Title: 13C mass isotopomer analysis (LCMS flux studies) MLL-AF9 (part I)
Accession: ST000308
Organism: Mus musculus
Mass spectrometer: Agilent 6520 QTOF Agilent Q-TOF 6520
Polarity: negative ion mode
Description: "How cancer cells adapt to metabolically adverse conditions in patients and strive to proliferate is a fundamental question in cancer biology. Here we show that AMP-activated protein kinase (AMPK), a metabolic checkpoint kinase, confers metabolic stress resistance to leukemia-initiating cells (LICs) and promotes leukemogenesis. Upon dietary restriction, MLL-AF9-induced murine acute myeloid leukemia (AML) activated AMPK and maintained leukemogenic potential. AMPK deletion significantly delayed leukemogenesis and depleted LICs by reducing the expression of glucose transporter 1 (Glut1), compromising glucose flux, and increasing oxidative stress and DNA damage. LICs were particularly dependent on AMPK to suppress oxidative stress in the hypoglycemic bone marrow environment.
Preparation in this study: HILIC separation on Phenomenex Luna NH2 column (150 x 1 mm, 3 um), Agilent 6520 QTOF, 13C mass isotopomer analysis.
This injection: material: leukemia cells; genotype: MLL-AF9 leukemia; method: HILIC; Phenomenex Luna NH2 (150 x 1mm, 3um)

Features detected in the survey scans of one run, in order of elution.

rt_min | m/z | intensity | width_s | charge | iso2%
17.20 | 443.130 | 3.9e3 | 55 | - | -
17.23 | 442.133 | 2.7e3 | 56 | - | -
17.23 | 331.100 | 2.3e3 | 7 | - | -
17.23 | 329.090 | 1.7e3 | 21 | - | -
17.23 | 317.093 | 1.3e3 | 28 | - | -
17.25 | 271.996 | 2.3e3 | 9 | - | -
17.25 | 327.033 | 1.4e3 | 13 | - | -
17.28 | 616.980 | 2.4e3 | 9 | 1 | -
17.28 | 501.262 | 1.9e3 | 51 | - | -
17.28 | 618.234 | 1.6e3 | 323 | - | -
17.28 | 304.061 | 1.3e3 | 19 | - | -
17.30 | 780.025 | 2.1e3 | 10 | 1 | -
17.30 | 402.995 | 1.9e3 | 12 | - | -
17.30 | 422.105 | 1.6e3 | 40 | - | -
17.30 | 207.067 | 1.6e3 | 17 | - | -
17.32 | 620.018 | 3.8e3 | 8 | - | -
17.33 | 329.921 | 2.1e3 | 46 | - | -
17.33 | 346.068 | 1.6e3 | 15 | - | -
17.33 | 390.128 | 1.6e3 | 73 | - | -
17.33 | 389.119 | 1.4e3 | 23 | - | -
17.35 | 117.019 | 2.1e3 | 8 | - | -
17.35 | 529.286 | 2.0e3 | 36 | - | -
17.37 | 347.079 | 1.9e3 | 11 | - | -
17.37 | 317.098 | 1.4e3 | 14 | - | -
17.37 | 289.090 | 1.3e3 | 16 | - | -
17.38 | 249.034 | 4.0e3 | 176 | - | -
17.38 | 325.030 | 3.6e3 | 162 | - | -
17.38 | 652.307 | 1.5e3 | 9 | 2 | -
17.38 | 458.222 | 1.3e3 | 37 | - | -
17.38 | 451.304 | 1.3e3 | 15 | - | -
17.40 | 210.934 | 1.5e3 | 6 | - | -
17.40 | 636.246 | 1.5e3 | 47 | - | -
17.40 | 871.404 | 1.2e3 | 7 | 1 | -
17.42 | 345.089 | 3.7e3 | 141 | - | -
17.42 | 435.202 | 1.2e3 | 7 | - | -
17.43 | 327.037 | 1.7e3 | 6 | - | -
17.43 | 423.093 | 1.5e3 | 52 | - | -
17.45 | 304.063 | 1.4e3 | 61 | - | -
17.47 | 196.975 | 5.7e3 | 9 | - | -
17.47 | 152.986 | 2.2e3 | 7 | - | -
17.48 | 431.174 | 1.3e3 | 51 | - | -
17.50 | 208.935 | 3.7e3 | 7 | - | -
17.50 | 331.104 | 2.8e3 | 105 | - | -
17.50 | 515.283 | 2.5e3 | 145 | - | -
17.50 | 184.985 | 2.1e3 | 9 | - | -
17.50 | 389.123 | 1.7e3 | 36 | - | -
17.52 | 129.019 | 3.3e3 | 10 | - | -
17.52 | 173.003 | 2.2e3 | 5 | - | -
17.52 | 479.299 | 1.7e3 | 11 | - | -
17.53 | 174.948 | 3.2e3 | 26 | - | -
17.55 | 329.092 | 1.8e3 | 188 | - | -
17.55 | 288.064 | 1.6e3 | 7 | - | -
17.55 | 613.301 | 1.4e3 | 11 | 1 | -
17.55 | 235.183 | 1.3e3 | 10 | - | -
17.57 | 437.286 | 1.5e3 | 15 | 1 | -
17.57 | 261.057 | 1.4e3 | 16 | - | -
17.57 | 174.985 | 1.3e3 | 9 | - | -
17.58 | 513.295 | 2.7e3 | 153 | - | -
17.58 | 388.134 | 2.3e3 | 14 | - | -
17.58 | 327.030 | 1.6e3 | 13 | - | -
17.58 | 235.179 | 1.5e3 | 80 | - | -
17.60 | 437.290 | 1.6e3 | 16 | - | -
17.62 | 317.093 | 1.5e3 | 29 | - | -
17.62 | 304.058 | 1.4e3 | 9 | - | -
17.63 | 401.019 | 2.6e3 | 11 | - | -
17.63 | 207.068 | 1.8e3 | 188 | - | -
17.63 | 488.271 | 1.4e3 | 7 | - | -
17.65 | 472.248 | 2.4e3 | 249 | - | -
17.65 | 330.080 | 1.7e3 | 48 | - | -
17.65 | 347.091 | 1.4e3 | 11 | - | -
17.67 | 386.015 | 2.0e3 | 9 | - | -
17.68 | 444.235 | 1.8e3 | 40 | - | -
17.68 | 439.965 | 1.5e3 | 10 | - | -
17.68 | 477.937 | 1.4e3 | 10 | - | -
17.70 | 475.940 | 2.9e3 | 8 | - | -
17.70 | 517.267 | 1.5e3 | 66 | - | -
17.72 | 271.156 | 2.1e3 | 56 | - | -
17.72 | 195.809 | 1.5e3 | 39 | - | -
17.72 | 399.051 | 1.4e3 | 49 | - | -
17.72 | 531.285 | 1.4e3 | 14 | - | -
17.73 | 119.034 | 1.8e3 | 176 | - | -
17.73 | 150.978 | 1.7e3 | 8 | - | -
17.73 | 471.256 | 1.4e3 | 78 | - | -
17.75 | 246.965 | 2.9e3 | 11 | - | -
17.75 | 78.959 | 1.7e3 | 10 | - | -
17.77 | 112.897 | 1.8e3 | 11 | - | -
17.78 | 440.129 | 2.9e3 | 8 | - | -
17.80 | 195.032 | 1.3e3 | 71 | - | -
17.82 | 423.095 | 1.4e3 | 48 | - | -
17.83 | 470.255 | 4.0e3 | 257 | - | -
17.83 | 719.054 | 2.7e3 | 9 | - | -
17.83 | 274.051 | 2.7e3 | 71 | - | -
17.83 | 958.738 | 1.9e3 | 9 | 3 | -
17.83 | 517.273 | 1.5e3 | 8 | - | -
17.83 | 235.180 | 1.3e3 | 36 | - | -
17.85 | 503.271 | 2.4e3 | 84 | - | -
17.85 | 347.086 | 1.8e3 | 6 | - | -
17.85 | 527.277 | 1.5e3 | 60 | - | -
17.87 | 487.280 | 3.8e3 | 293 | - | -
17.87 | 529.288 | 2.4e3 | 54 | - | -
17.87 | 664.323 | 1.3e3 | 100 | - | -
17.88 | 718.808 | 1.7e3 | 13 | 2 | -
17.88 | 488.268 | 1.5e3 | 6 | - | -
17.90 | 323.027 | 2.7e3 | 11 | - | -
17.90 | 501.264 | 2.4e3 | 126 | - | -
17.90 | 424.975 | 2.4e3 | 12 | - | -
17.92 | 514.882 | 4.8e3 | 11 | - | -
17.92 | 476.922 | 3.5e3 | 11 | 1 | 57
17.92 | 499.276 | 1.4e3 | 24 | - | -
17.92 | 588.813 | 1.2e3 | 11 | - | -
17.93 | 498.905 | 1.6e3 | 10 | - | -
17.93 | 410.025 | 1.4e3 | 8 | - | -
17.95 | 516.879 | 2.4e3 | 12 | - | -
17.95 | 480.971 | 1.9e3 | 13 | - | -
17.95 | 502.253 | 1.4e3 | 78 | - | -
17.97 | 158.924 | 3.6e3 | 12 | - | -
17.97 | 595.866 | 1.9e3 | 13 | - | -
17.97 | 830.024 | 1.8e3 | 8 | 3 | -
17.97 | 597.865 | 1.7e3 | 13 | - | -
17.97 | 505.000 | 1.6e3 | 11 | - | -
17.97 | 599.903 | 1.3e3 | 12 | - | -
17.98 | 521.935 | 5.3e3 | 12 | 1 | -
17.98 | 561.954 | 2.0e3 | 12 | - | -
17.98 | 687.771 | 1.8e3 | 13 | - | -
17.98 | 671.797 | 1.3e3 | 13 | - | -
18.00 | 853.050 | 5.9e3 | 8 | 1 | 9
18.00 | 483.977 | 5.0e3 | 12 | 1 | 59
18.00 | 891.006 | 4.1e3 | 8 | 1 | 17
18.00 | 611.841 | 4.0e3 | 12 | 1 | 98
18.00 | 408.010 | 3.5e3 | 12 | 1 | -
18.00 | 928.959 | 2.6e3 | 9 | 1 | -
18.00 | 966.921 | 2.5e3 | 8 | 1 | -
18.00 | 541.942 | 2.3e3 | 12 | 1 | 21
18.00 | 134.045 | 1.7e3 | 12 | - | -
18.02 | 523.941 | 2.7e3 | 8 | - | -
18.02 | 830.360 | 2.0e3 | 11 | 3 | -
18.03 | 347.079 | 1.9e3 | 11 | - | -
18.03 | 685.777 | 1.4e3 | 11 | - | -
18.05 | 531.282 | 1.4e3 | 82 | - | -
18.07 | 517.272 | 1.6e3 | 7 | - | -
18.07 | 115.075 | 1.6e3 | 111 | - | -
18.08 | 486.248 | 1.9e3 | 182 | - | -
18.08 | 372.132 | 1.3e3 | 13 | - | -
18.08 | 664.318 | 1.3e3 | 13 | - | -
18.10 | 255.232 | 2.2e3 | 180 | - | -
18.10 | 488.268 | 1.5e3 | 19 | - | -
18.10 | 317.097 | 1.3e3 | 26 | - | -
18.12 | 330.079 | 1.6e3 | 25 | - | -
18.12 | 636.245 | 1.5e3 | 70 | - | -
18.13 | 519.110 | 1.6e3 | 20 | - | -
18.13 | 389.123 | 1.6e3 | 11 | - | -
18.17 | 533.175 | 1.4e3 | 9 | - | -
18.17 | 248.043 | 1.2e3 | 31 | - | -
18.18 | 344.031 | 2.0e3 | 53 | - | -
18.20 | 162.838 | 2.6e3 | 155 | - | -
18.20 | 173.957 | 1.3e3 | 41 | - | -
18.22 | 271.157 | 2.1e3 | 28 | - | -
18.23 | 347.087 | 1.4e3 | 16 | - | -
18.27 | 112.896 | 3.0e3 | 140 | - | -
18.27 | 313.909 | 1.4e3 | 10 | - | -
18.32 | 488.273 | 1.3e3 | 13 | - | -
18.33 | 214.913 | 1.6e3 | 72 | - | -
18.35 | 313.906 | 1.3e3 | 31 | - | -
18.38 | 311.910 | 1.4e3 | 32 | - | -
18.43 | 276.931 | 3.9e3 | 57 | - | -
18.43 | 198.951 | 1.5e3 | 13 | - | -
18.43 | 256.766 | 1.3e3 | 32 | - | -
18.45 | 92.927 | 1.3e3 | 36 | - | -
18.48 | 261.055 | 1.3e3 | 30 | - | -
18.50 | 198.953 | 1.5e3 | 75 | - | -
18.52 | 258.763 | 1.8e3 | 38 | - | -
18.52 | 235.180 | 1.3e3 | 37 | - | -
18.57 | 136.934 | 2.3e3 | 131 | - | -
18.57 | 59.014 | 1.5e3 | 168 | - | -
18.57 | 195.809 | 1.5e3 | 69 | - | -
18.57 | 327.033 | 1.3e3 | 12 | - | -
18.57 | 368.998 | 1.3e3 | 12 | - | -
18.58 | 108.901 | 2.9e3 | 118 | - | -
18.58 | 805.985 | 2.8e3 | 5 | - | -
18.58 | 808.115 | 2.1e3 | 10 | 1 | -
18.58 | 444.242 | 1.5e3 | 8 | - | -
18.58 | 234.920 | 1.3e3 | 22 | - | -
18.60 | 274.051 | 2.6e3 | 132 | - | -
18.60 | 517.269 | 1.6e3 | 41 | - | -
18.60 | 846.072 | 1.3e3 | 10 | - | -
18.62 | 522.030 | 4.0e3 | 12 | 1 | -
18.62 | 389.120 | 1.6e3 | 31 | - | -
18.62 | 233.923 | 1.3e3 | 53 | - | -
18.62 | 649.876 | 1.3e3 | 13 | - | -
18.63 | 573.953 | 4.8e3 | 10 | 1 | 58
18.63 | 134.046 | 2.8e3 | 19 | - | -
18.63 | 172.524 | 2.1e3 | 8 | - | -
18.63 | 577.995 | 2.1e3 | 9 | - | -
18.63 | 286.911 | 1.8e3 | 17 | - | -
18.63 | 382.100 | 1.7e3 | 12 | - | -
18.63 | 347.085 | 1.6e3 | 15 | - | -
18.63 | 649.886 | 1.4e3 | 8 | - | -
18.63 | 206.067 | 1.4e3 | 10 | - | -
18.65 | 481.976 | 5.1e3 | 10 | - | -
18.65 | 208.533 | 4.0e3 | 10 | 2 | -
18.65 | 484.046 | 3.1e3 | 10 | 1 | -
18.65 | 519.933 | 2.4e3 | 11 | - | -
18.65 | 388.130 | 2.3e3 | 185 | - | -
18.65 | 647.885 | 1.5e3 | 10 | - | -
18.67 | 489.274 | 2.1e3 | 201 | - | -
18.67 | 231.029 | 1.9e3 | 10 | 2 | -
18.67 | 269.517 | 1.6e3 | 12 | - | -
18.67 | 458.222 | 1.2e3 | 78 | - | -
18.68 | 531.282 | 1.2e3 | 58 | - | -
18.70 | 376.943 | 4.0e3 | 12 | - | -
18.70 | 358.154 | 1.7e3 | 139 | - | -
18.70 | 471.255 | 1.3e3 | 31 | - | -
18.73 | 503.272 | 2.2e3 | 250 | - | -
18.75 | 463.982 | 1.3e3 | 9 | - | -
18.77 | 479.972 | 2.7e3 | 11 | - | -
18.77 | 499.279 | 1.4e3 | 42 | - | -
18.77 | 283.263 | 1.4e3 | 47 | - | -
18.78 | 515.948 | 1.6e3 | 9 | - | -
18.78 | 126.904 | 1.5e3 | 23 | - | -
18.80 | 192.957 | 2.9e3 | 23 | - | -
18.80 | 158.924 | 2.7e3 | 15 | - | -
18.80 | 148.863 | 2.2e3 | 21 | - | -
18.80 | 443.018 | 1.9e3 | 7 | 1 | -
18.80 | 128.898 | 1.5e3 | 18 | - | -
18.80 | 693.795 | 1.4e3 | 12 | - | -
18.80 | 602.893 | 1.3e3 | 13 | - | -
18.80 | 535.949 | 1.3e3 | 10 | - | -
18.82 | 579.912 | 5.1e3 | 12 | 1 | -
18.82 | 655.832 | 4.2e3 | 14 | 1 | 64
18.82 | 587.976 | 2.1e3 | 11 | 1 | -
18.82 | 639.857 | 1.8e3 | 15 | - | -
18.82 | 729.764 | 1.6e3 | 16 | - | -
18.82 | 582.899 | 1.6e3 | 16 | - | -
18.82 | 194.956 | 1.3e3 | 14 | - | -
18.83 | 652.046 | 3.3e3 | 10 | 1 | -
18.83 | 346.058 | 3.2e3 | 18 | - | -
18.83 | 603.907 | 2.8e3 | 7 | - | -
18.83 | 408.013 | 2.4e3 | 15 | 1 | -
18.83 | 691.800 | 1.7e3 | 11 | - | -
18.83 | 201.024 | 1.5e3 | 18 | - | -
18.83 | 677.830 | 1.4e3 | 10 | 1 | -
18.83 | 690.000 | 1.3e3 | 11 | 1 | -
18.85 | 601.893 | 4.9e3 | 13 | - | -
18.85 | 441.131 | 1.9e3 | 35 | - | -
18.85 | 197.807 | 1.7e3 | 49 | - | -
18.85 | 659.309 | 1.6e3 | 13 | 1 | -
18.85 | 731.762 | 1.6e3 | 16 | - | -
18.85 | 174.987 | 1.5e3 | 38 | - | -
18.85 | 524.963 | 1.3e3 | 8 | - | -
18.87 | 408.010 | 2.1e3 | 15 | 1 | -
18.87 | 564.937 | 1.7e3 | 15 | - | -
18.87 | 516.970 | 1.4e3 | 8 | - | -
18.87 | 304.063 | 1.3e3 | 72 | - | -
18.87 | 170.907 | 1.3e3 | 16 | - | -
18.88 | 146.866 | 5.5e3 | 30 | - | -
18.90 | 558.871 | 2.2e3 | 14 | - | -
18.90 | 483.960 | 2.2e3 | 12 | - | -
18.90 | 174.949 | 1.5e3 | 8 | - | -
18.90 | 542.900 | 1.3e3 | 15 | - | -
18.90 | 516.280 | 1.3e3 | 19 | - | -
18.92 | 402.994 | 3.3e3 | 14 | 1 | -
18.92 | 594.847 | 2.3e3 | 13 | - | -
18.92 | 558.878 | 2.2e3 | 13 | - | -
18.92 | 504.941 | 1.4e3 | 15 | - | -
18.93 | 444.238 | 1.9e3 | 179 | - | -
18.93 | 540.908 | 1.3e3 | 12 | - | -
18.95 | 331.103 | 2.3e3 | 45 | - | -
18.95 | 388.133 | 1.8e3 | 9 | - | -
18.95 | 389.123 | 1.3e3 | 11 | - | -
18.96 | 288.066 | 1.3e3 | 48 | - | -
18.96 | 382.552 | 1.2e3 | 9 | - | -
19.02 | 804.062 | 1.3e3 | 12 | - | -
19.03 | 766.103 | 2.9e3 | 19 | 1 | 15
19.03 | 307.078 | 1.6e3 | 26 | - | -
19.03 | 317.097 | 1.6e3 | 66 | - | -
19.03 | 338.986 | 1.5e3 | 7 | - | -
19.05 | 207.069 | 1.5e3 | 12 | - | -
19.06 | 334.692 | 1.9e3 | 41 | - | -
19.06 | 382.547 | 1.7e3 | 11 | - | -
19.06 | 389.117 | 1.3e3 | 6 | - | -
19.08 | 488.271 | 1.5e3 | 63 | - | -
19.10 | 782.038 | 5.2e3 | 10 | 1 | 16
19.11 | 110.898 | 4.2e3 | 122 | - | -
19.11 | 819.993 | 2.5e3 | 10 | - | -
19.11 | 804.048 | 1.5e3 | 5 | - | -
19.13 | 371.537 | 3.9e3 | 11 | - | -
19.16 | 517.268 | 1.3e3 | 18 | - | -
19.23 | 332.695 | 1.8e3 | 63 | - | -
19.33 | 805.987 | 2.2e3 | 17 | - | -
19.33 | 426.020 | 1.8e3 | 14 | - | -
19.33 | 283.264 | 1.3e3 | 42 | - | -
19.33 | 441.131 | 1.2e3 | 33 | - | -
19.35 | 173.957 | 1.6e3 | 59 | - | -
19.36 | 234.922 | 1.3e3 | 69 | - | -
19.38 | 331.917 | 2.5e3 | 87 | - | -
19.40 | 313.910 | 1.4e3 | 20 | - | -
19.43 | 119.034 | 2.2e3 | 72 | - | -
19.45 | 258.764 | 1.5e3 | 17 | - | -
19.48 | 214.911 | 2.1e3 | 13 | - | -
19.51 | 191.018 | 1.3e3 | 22 | - | -
19.60 | 334.694 | 1.3e3 | 18 | - | -
19.61 | 636.244 | 1.3e3 | 152 | - | -
19.61 | 283.261 | 1.3e3 | 8 | - | -
19.68 | 192.957 | 1.4e3 | 65 | - | -
19.70 | 307.077 | 2.0e3 | 60 | - | -
19.70 | 501.261 | 1.4e3 | 10 | - | -
19.70 | 559.938 | 1.4e3 | 13 | - | -
19.71 | 214.913 | 1.5e3 | 13 | - | -
19.73 | 521.982 | 3.5e3 | 13 | 1 | -
19.80 | 345.088 | 2.8e3 | 106 | - | -
19.93 | 331.104 | 2.1e3 | 22 | - | -
19.96 | 276.931 | 4.9e3 | 74 | - | -
19.98 | 195.811 | 1.4e3 | 62 | - | -
20.00 | 330.080 | 1.5e3 | 68 | - | -
20.01 | 271.156 | 1.7e3 | 143 | - | -
20.06 | 517.271 | 1.4e3 | 39 | - | -
20.11 | 261.056 | 1.3e3 | 100 | - | -
20.13 | 388.130 | 1.9e3 | 89 | - | -
20.13 | 233.923 | 1.3e3 | 72 | - | -
20.16 | 313.907 | 2.0e3 | 86 | - | -
20.16 | 173.956 | 1.7e3 | 44 | - | -
20.16 | 434.891 | 1.3e3 | 52 | - | -
20.18 | 488.275 | 1.4e3 | 9 | - | -
20.20 | 486.248 | 1.4e3 | 129 | - | -
20.25 | 325.031 | 2.1e3 | 31 | - | -
20.25 | 489.274 | 1.9e3 | 111 | - | -
20.25 | 233.925 | 1.3e3 | 12 | - | -
20.25 | 283.262 | 1.3e3 | 21 | - | -
20.26 | 344.031 | 1.4e3 | 57 | - | -
20.26 | 275.932 | 1.3e3 | 16 | - | -
20.31 | 389.122 | 1.6e3 | 94 | - | -
20.31 | 143.106 | 1.4e3 | 135 | - | -
20.31 | 248.043 | 1.3e3 | 71 | - | -
20.36 | 670.223 | 1.3e3 | 135 | - | -
20.40 | 515.283 | 2.3e3 | 128 | - | -
20.40 | 331.100 | 2.0e3 | 42 | - | -
20.40 | 517.266 | 1.5e3 | 70 | - | -
20.40 | 317.093 | 1.4e3 | 51 | - | -
20.45 | 277.930 | 1.2e3 | 55 | - | -
20.51 | 173.957 | 1.8e3 | 12 | - | -
20.55 | 313.909 | 2.3e3 | 15 | - | -
20.58 | 347.092 | 1.3e3 | 22 | - | -
20.58 | 288.066 | 1.2e3 | 132 | - | -
20.65 | 307.078 | 1.7e3 | 56 | - | -
20.65 | 434.894 | 1.4e3 | 18 | - | -
20.66 | 513.295 | 2.2e3 | 87 | - | -
20.68 | 325.034 | 1.6e3 | 12 | - | -
20.68 | 347.088 | 1.3e3 | 32 | - | -
20.70 | 325.030 | 1.9e3 | 60 | - | -
20.70 | 335.902 | 1.2e3 | 24 | - | -
20.70 | 261.054 | 1.2e3 | 34 | - | -
20.80 | 195.809 | 1.6e3 | 176 | - | -
20.81 | 249.035 | 2.9e3 | 104 | - | -
20.85 | 274.052 | 2.1e3 | 33 | 1 | -
20.85 | 197.806 | 2.0e3 | 315 | - | -
20.86 | 434.891 | 1.5e3 | 35 | - | -
20.90 | 330.080 | 1.3e3 | 44 | - | -
20.91 | 329.921 | 3.1e3 | 105 | - | -
20.93 | 283.263 | 1.4e3 | 194 | - | -
20.98 | 286.912 | 1.4e3 | 15 | - | -
21.00 | 173.956 | 1.7e3 | 30 | - | -
21.01 | 501.264 | 1.4e3 | 41 | - | -
21.05 | 234.921 | 1.8e3 | 47 | - | -
21.10 | 136.935 | 3.4e3 | 148 | - | -
21.11 | 422.106 | 1.3e3 | 76 | - | -
21.16 | 274.051 | 2.0e3 | 65 | - | -
21.20 | 311.910 | 2.5e3 | 98 | - | -
21.20 | 423.094 | 1.4e3 | 166 | - | -
21.20 | 234.923 | 1.3e3 | 7 | - | -
21.21 | 434.889 | 1.6e3 | 10 | - | -
21.21 | 337.897 | 1.5e3 | 89 | - | -
21.26 | 307.078 | 1.9e3 | 32 | - | -
21.30 | 128.893 | 1.3e3 | 9 | - | -
21.33 | 345.089 | 2.3e3 | 60 | - | -
21.33 | 134.893 | 1.7e3 | 85 | - | -
21.35 | 329.091 | 1.5e3 | 117 | - | -
21.36 | 275.937 | 1.5e3 | 11 | - | -
21.41 | 248.971 | 3.2e3 | 99 | - | -
21.41 | 311.911 | 2.3e3 | 21 | - | -
21.45 | 148.862 | 1.7e3 | 227 | - | -
21.45 | 234.921 | 1.5e3 | 11 | - | -
21.46 | 331.101 | 1.7e3 | 18 | - | -
21.48 | 173.956 | 2.0e3 | 46 | - | -
21.55 | 337.899 | 1.8e3 | 15 | - | -
21.61 | 329.921 | 3.4e3 | 53 | - | -
21.61 | 234.922 | 1.9e3 | 28 | - | -
21.61 | 441.871 | 1.4e3 | 52 | - | -
21.63 | 345.086 | 1.9e3 | 16 | - | -
21.63 | 192.956 | 1.5e3 | 58 | - | -
21.63 | 362.892 | 1.3e3 | 46 | - | -
21.66 | 381.904 | 1.4e3 | 66 | - | -
21.70 | 315.904 | 1.5e3 | 115 | - | -
21.73 | 335.900 | 2.1e3 | 64 | - | -
21.73 | 388.132 | 1.5e3 | 11 | - | -
21.76 | 233.923 | 1.9e3 | 19 | - | -
21.76 | 307.077 | 1.4e3 | 17 | - | -
21.78 | 379.907 | 2.7e3 | 264 | - | -
21.81 | 338.896 | 1.4e3 | 15 | - | -
21.85 | 311.909 | 2.6e3 | 19 | - | -
21.88 | 805.985 | 2.3e3 | 8 | - | -
